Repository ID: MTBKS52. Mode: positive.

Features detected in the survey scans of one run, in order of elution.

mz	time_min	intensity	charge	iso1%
156.990	13.20	2.1e1	-	-
102.511	13.20	1.1e1	-	-
149.950	13.21	7.4e0	-	-
100.012	13.23	1.9e1	-	-
143.962	13.23	6.6e1	-	-
165.992	13.23	4.5e1	-	-
182.967	13.24	9.2e1	-	-
179.006	13.24	2.9e1	-	-
272.893	13.24	8.7e0	-	-
103.956	13.25	5.1e0	-	-
100.509	13.26	7.3e1	-	-
341.278	13.26	2.3e1	-	-
167.986	13.26	7.1e0	-	-
125.968	13.28	2.3e1	-	-
509.278	13.28	2.1e1	-	-
100.957	13.28	1.0e1	-	-
297.222	13.28	6.1e0	-	-
113.017	13.28	3.8e1	-	-
128.951	13.28	2.4e1	-	-
101.506	13.28	1.8e1	-	-
108.966	13.29	1.5e1	-	-
110.518	13.29	1.0e1	-	-
112.519	13.30	4.3e1	-	-
108.974	13.31	9.9e0	-	-
111.519	13.32	6.2e1	-	-
158.964	13.32	4.3e1	-	-
153.975	13.32	1.5e1	-	-
101.071	13.33	2.5e1	-	-
113.967	13.34	4.8e1	-	-
284.915	13.34	2.0e1	-	-
509.296	13.34	2.0e1	-	-
149.988	13.34	1.2e1	-	-
102.025	13.34	8.8e0	-	-
115.968	13.34	4.1e1	-	-
100.008	13.34	1.9e1	-	-
152.974	13.34	3.0e0	-	-
154.972	13.35	6.4e1	-	-
223.994	13.36	6.9e1	-	-
112.961	13.36	9.1e0	-	-
337.275	13.37	6.7e1	-	-
284.908	13.38	1.6e1	-	-
153.005	13.38	5.1e0	-	-
140.954	13.39	3.1e1	-	-
128.957	13.39	2.1e1	-	-
111.977	13.39	1.3e1	-	-
286.941	13.39	6.1e0	-	-
450.412	13.39	6.1e0	-	-
378.816	13.39	4.1e0	-	-
186.974	13.40	5.0e1	-	-
195.997	13.41	3.2e1	-	-
646.623	13.41	7.1e0	-	-
562.590	13.41	6.3e0	-	-
444.832	13.41	5.1e0	-	-
109.518	13.43	8.1e0	-	-
140.995	13.45	4.5e1	-	-
338.291	13.45	2.8e1	-	-
138.985	13.45	1.9e1	-	-
124.960	13.45	1.4e1	-	-
101.066	13.45	1.6e1	-	-
101.966	13.46	9.1e0	-	-
158.968	13.47	4.2e1	-	-
522.490	13.47	6.9e0	-	-
110.017	13.49	4.6e1	-	-
241.883	13.50	3.3e1	-	-
448.386	13.50	6.1e0	-	-
102.035	13.50	4.1e0	-	-
108.961	13.50	1.4e1	-	-
130.968	13.50	1.1e1	-	-
114.019	13.50	8.1e0	-	-
110.515	13.50	6.1e0	-	-
223.996	13.51	6.7e1	-	-
115.962	13.51	2.9e1	-	-
101.077	13.51	1.8e1	-	-
110.529	13.52	6.1e0	-	-
140.956	13.53	2.5e1	-	-
103.955	13.53	7.1e0	-	-
454.404	13.53	6.0e0	-	-
479.236	13.53	3.0e0	-	-
158.972	13.54	3.8e1	-	-
113.016	13.55	3.7e1	-	-
143.965	13.56	7.2e1	-	-
110.021	13.56	4.8e1	-	-
108.970	13.56	1.4e1	-	-
137.966	13.56	3.0e1	-	-
127.973	13.56	7.1e0	-	-
110.522	13.57	6.4e0	-	-
451.159	13.57	3.0e0	-	-
142.994	13.58	2.9e1	-	-
117.958	13.58	1.5e1	-	-
130.979	13.59	8.1e0	-	-
508.514	13.59	7.1e0	-	-
243.891	13.60	3.9e1	-	-
138.976	13.60	2.7e1	-	-
109.970	13.60	6.5e0	-	-
223.996	13.61	7.6e1	-	-
151.980	13.61	1.3e1	-	-
108.019	13.61	9.1e0	-	-
337.278	13.61	8.9e1	-	-
284.916	13.62	1.4e1	-	-
115.968	13.63	4.4e1	-	-
112.521	13.63	4.3e1	-	-
102.506	13.63	7.1e0	-	-
101.007	13.64	1.2e1	-	-
113.015	13.65	3.1e1	-	-
108.962	13.65	1.5e1	-	-
165.991	13.66	3.9e1	-	-
438.393	13.67	1.8e1	-	-
506.482	13.67	8.1e0	-	-
247.884	13.67	5.1e0	-	-
144.976	13.67	1.7e1	-	-
145.957	13.68	3.8e1	-	-
113.967	13.68	3.6e1	-	-
101.506	13.69	1.7e1	-	-
117.962	13.70	1.0e1	-	-
564.540	13.71	1.1e1	-	-
241.889	13.72	3.1e1	-	-
622.639	13.72	8.9e0	-	-
101.011	13.73	1.1e1	-	-
101.513	13.73	1.1e1	-	-
108.025	13.73	1.0e1	-	-
130.973	13.74	8.8e0	-	-
303.895	13.74	7.1e0	-	-
223.991	13.75	7.3e1	-	-
110.017	13.75	4.2e1	-	-
141.958	13.75	4.2e1	-	-
165.988	13.75	3.6e1	-	-
178.992	13.75	2.4e1	-	-
144.982	13.75	2.0e1	-	-
112.517	13.77	4.1e1	-	-
101.072	13.77	2.2e1	-	-
108.018	13.77	9.1e0	-	-
632.615	13.78	8.1e0	-	-
140.952	13.79	1.6e1	-	-
100.955	13.81	8.1e0	-	-
110.019	13.82	5.2e1	-	-
702.524	13.83	1.2e1	-	-
707.485	13.83	1.2e1	-	-
110.521	13.84	1.0e1	-	-
154.975	13.85	5.8e1	-	-
114.015	13.86	1.3e1	-	-
112.520	13.87	4.4e1	-	-
113.965	13.87	3.1e1	-	-
634.651	13.88	9.3e0	-	-
243.891	13.89	4.5e1	-	-
145.957	13.89	3.4e1	-	-
570.454	13.89	1.5e1	-	-
101.507	13.89	1.5e1	-	-
156.989	13.89	1.5e1	-	-
508.487	13.89	1.4e1	-	-
155.978	13.89	1.0e1	-	-
143.966	13.90	7.6e1	-	-
144.978	13.90	2.1e1	-	-
117.968	13.90	1.4e1	-	-
101.068	13.91	2.4e1	-	-
108.963	13.92	1.6e1	-	-
108.030	13.92	6.9e0	-	-
110.023	13.93	3.3e1	-	-
478.430	13.93	1.8e1	-	-
702.533	13.93	1.2e1	-	-
114.083	13.93	7.7e0	-	-
526.409	13.94	1.4e1	-	-
746.599	13.94	7.1e0	-	-
466.454	13.95	1.5e1	-	-
424.392	13.97	8.1e0	-	-
464.417	13.98	1.3e1	-	-
618.611	13.99	1.2e1	-	-
186.978	14.00	6.4e1	-	-
117.962	14.00	1.6e1	-	-
146.985	14.00	8.1e0	-	-
608.604	14.00	1.6e1	-	-
145.957	14.01	3.2e1	-	-
142.982	14.02	2.6e1	-	-
144.986	14.02	2.4e1	-	-
115.966	14.03	3.2e1	-	-
100.014	14.03	2.2e1	-	-
632.588	14.03	1.9e1	-	-
167.983	14.03	9.3e0	-	-
159.983	14.03	6.1e0	-	-
222.006	14.03	4.1e0	-	-
113.017	14.05	3.9e1	-	-
156.987	14.05	1.7e1	-	-
467.432	14.05	6.2e0	-	-
337.278	14.05	1.8e1	-	-
149.987	14.05	1.3e1	-	-
495.464	14.05	6.2e0	-	-
186.974	14.06	3.6e1	-	-
159.983	14.06	6.1e0	-	-
113.521	14.07	6.1e0	-	-
115.970	14.08	3.5e1	-	-
506.268	14.08	2.7e1	-	-
101.506	14.08	1.5e1	-	-
295.895	14.08	1.5e1	-	-
586.536	14.08	1.3e1	-	-
335.253	14.09	1.3e1	-	-
751.537	14.09	6.1e0	-	-
163.991	14.09	5.7e0	-	-
111.521	14.10	6.9e1	-	-
101.068	14.10	2.7e1	-	-
113.968	14.11	3.1e1	-	-
125.963	14.11	1.0e1	-	-
621.585	14.11	8.3e0	-	-
492.448	14.11	2.2e1	-	-
631.604	14.12	9.1e0	-	-
143.961	14.13	5.9e1	-	-
498.467	14.13	1.2e1	-	-
506.261	14.14	3.4e1	-	-
101.009	14.14	1.3e1	-	-
555.569	14.14	7.1e0	-	-
527.233	14.16	1.2e1	-	-
551.519	14.16	8.1e0	-	-
140.995	14.16	5.7e1	-	-
243.890	14.16	4.6e1	-	-
114.076	14.16	1.0e1	-	-
563.487	14.16	5.1e0	-	-
520.477	14.17	1.5e1	-	-
560.516	14.17	1.3e1	-	-
542.558	14.18	1.2e1	-	-
335.150	14.19	2.1e1	-	-
313.264	14.19	1.5e1	-	-
486.492	14.19	9.1e0	-	-
607.167	14.20	1.0e1	-	-
604.586	14.21	2.6e1	-	-
540.171	14.21	2.5e1	-	-
103.961	14.21	6.1e0	-	-
143.964	14.22	7.4e1	-	-
165.994	14.22	3.0e1	-	-
663.447	14.22	1.4e1	-	-
101.510	14.22	1.1e1	-	-
635.608	14.22	8.1e0	-	-
223.993	14.22	8.3e1	-	-
113.014	14.22	3.4e1	-	-
178.992	14.22	2.1e1	-	-
291.909	14.22	9.1e0	-	-
539.197	14.23	7.9e1	-	-
142.986	14.23	1.8e1	-	-
511.486	14.25	9.1e0	-	-
302.982	14.26	3.2e1	-	-
158.963	14.26	2.0e1	-	-
602.547	14.26	1.6e1	-	-
622.667	14.26	1.4e1	-	-
313.902	14.26	1.4e1	-	-
147.957	14.26	1.1e1	-	-
130.966	14.26	5.4e0	-	-
520.487	14.27	2.0e1	-	-
616.594	14.27	1.6e1	-	-
140.951	14.27	1.5e1	-	-
502.428	14.27	1.3e1	-	-
483.269	14.27	4.6e1	-	-
487.364	14.27	3.4e1	-	-
101.072	14.27	3.3e1	-	-
537.198	14.27	1.8e1	-	-
196.007	14.27	1.0e1	-	-
145.962	14.28	3.4e1	-	-
138.979	14.28	1.9e1	-	-
604.599	14.28	1.8e1	-	-
624.610	14.28	1.3e1	-	-
110.523	14.28	8.1e0	-	-
661.657	14.28	6.4e0	-	-
102.087	14.28	4.2e0	-	-
312.260	14.29	6.4e1	-	-
186.983	14.29	4.9e1	-	-
544.473	14.29	1.5e1	-	-
607.610	14.29	1.4e1	-	-
519.474	14.29	1.1e1	-	-
539.188	14.31	7.7e1	-	-
623.629	14.31	1.0e1	-	-
140.998	14.32	5.5e1	-	-
165.990	14.32	2.7e1	-	-
554.629	14.32	9.1e0	-	-
483.261	14.33	3.6e1	-	-
507.466	14.33	1.6e1	-	-
477.422	14.33	1.0e1	-	-
355.283	14.35	2.1e1	-	-
560.537	14.35	2.0e1	-	-
447.257	14.36	7.2e1	-	-
502.420	14.36	9.1e0	-	-
506.258	14.37	4.8e1	-	-
142.989	14.37	2.8e1	-	-
183.971	14.37	1.9e1	-	-
113.959	14.37	1.9e1	-	-
101.012	14.37	1.3e1	-	-
488.431	14.37	1.2e1	-	-
195.995	14.37	9.6e0	-	-
101.964	14.37	8.4e0	-	-
243.886	14.38	3.9e1	-	-
590.563	14.38	2.9e1	-	-
145.950	14.38	2.8e1	-	-
466.443	14.38	2.6e1	-	-
532.481	14.38	2.4e1	-	-
158.957	14.38	1.4e1	-	-
414.437	14.38	8.1e0	-	-
102.028	14.38	5.9e0	-	-
113.018	14.38	3.7e1	-	-
487.356	14.38	2.8e1	-	-
554.532	14.38	1.7e1	-	-
607.587	14.38	1.1e1	-	-
100.957	14.38	8.3e0	-	-
491.259	14.38	7.1e0	-	-
568.562	14.40	2.6e1	-	-
137.966	14.40	2.3e1	-	-
552.539	14.41	3.0e1	-	-
541.193	14.42	4.3e1	-	-
478.432	14.42	2.1e1	-	-
670.639	14.42	1.3e1	-	-
542.525	14.42	1.0e1	-	-
312.266	14.43	6.6e1	-	-
355.285	14.43	3.2e1	-	-
399.315	14.43	3.2e1	-	-
154.973	14.43	2.6e1	-	-
588.525	14.43	2.3e1	-	-
143.963	14.44	6.8e1	-	-
468.450	14.44	2.9e1	-	-
101.069	14.44	2.8e1	-	-
534.510	14.44	2.6e1	-	-
115.971	14.44	2.6e1	-	-
114.072	14.44	1.2e1	-	-
549.493	14.44	8.1e0	-	-
493.443	14.45	1.6e1	-	-
616.551	14.45	1.5e1	-	-
576.524	14.46	2.4e1	-	-
560.518	14.46	2.2e1	-	-
100.011	14.46	2.0e1	-	-
114.013	14.46	1.2e1	-	-
504.458	14.48	2.7e1	-	-
113.012	14.48	2.7e1	-	-
618.591	14.48	2.2e1	-	-
646.607	14.48	1.5e1	-	-
108.963	14.48	6.1e0	-	-
539.518	14.49	1.2e1	-	-
137.971	14.49	2.6e1	-	-
610.598	14.49	2.4e1	-	-
582.569	14.49	1.9e1	-	-
541.549	14.50	1.8e1	-	-
114.010	14.50	7.7e0	-	-
480.464	14.51	3.3e1	-	-
527.253	14.52	1.6e1	-	-
413.280	14.53	1.3e1	-	-
531.488	14.53	7.7e0	-	-
482.462	14.54	4.3e1	-	-
496.478	14.54	3.3e1	-	-
112.517	14.54	4.7e1	-	-
588.545	14.54	2.1e1	-	-
140.997	14.55	6.2e1	-	-
100.956	14.55	8.3e0	-	-
447.254	14.56	7.2e1	-	-
578.197	14.56	3.5e1	-	-
608.591	14.56	3.1e1	-	-
650.658	14.56	2.4e1	-	-
591.559	14.56	1.6e1	-	-
184.988	14.57	9.3e1	-	-
100.010	14.57	2.3e1	-	-
494.473	14.58	3.9e1	-	-
478.436	14.58	2.9e1	-	-
595.583	14.58	1.5e1	-	-
455.445	14.58	7.1e0	-	-
312.263	14.60	6.6e1	-	-
113.016	14.60	4.1e1	-	-
606.584	14.60	3.2e1	-	-
145.956	14.60	2.7e1	-	-
549.506	14.60	2.0e1	-	-
506.260	14.60	5.9e1	-	-
524.517	14.60	3.4e1	1	47
604.606	14.60	2.8e1	-	-
631.583	14.60	1.0e1	-	-
480.457	14.61	3.5e1	-	-
484.480	14.61	2.5e1	-	-
125.974	14.61	1.0e1	-	-
560.506	14.62	2.6e1	-	-
101.066	14.62	2.1e1	-	-
505.458	14.62	1.1e1	-	-
639.637	14.63	1.3e1	-	-
641.118	14.63	5.1e0	-	-
588.549	14.65	3.1e1	-	-
659.284	14.66	3.5e1	-	-
115.969	14.66	2.6e1	-	-
654.318	14.66	1.8e1	-	-
465.259	14.67	9.0e1	-	-
637.309	14.67	7.8e1	-	-
532.481	14.67	4.5e1	-	-
112.517	14.67	4.4e1	-	-
144.984	14.67	3.4e1	-	-
527.229	14.68	2.7e1	-	-
540.220	14.68	1.8e1	-	-
510.501	14.69	4.7e1	-	-
592.580	14.69	4.0e1	-	-
534.490	14.69	3.8e1	-	-
614.535	14.69	1.6e1	-	-
313.255	14.69	1.6e1	-	-
518.470	14.70	4.4e1	1	53
562.537	14.70	4.3e1	-	-
660.635	14.70	2.4e1	-	-
538.526	14.71	4.3e1	-	-
524.513	14.71	3.8e1	-	-
518.479	14.71	3.8e1	-	-
140.997	14.71	5.8e1	-	-
506.241	14.71	4.0e1	-	-
478.435	14.71	2.7e1	-	-
290.619	14.71	2.3e1	-	-
650.659	14.71	2.1e1	-	-
483.278	14.72	4.5e1	-	-
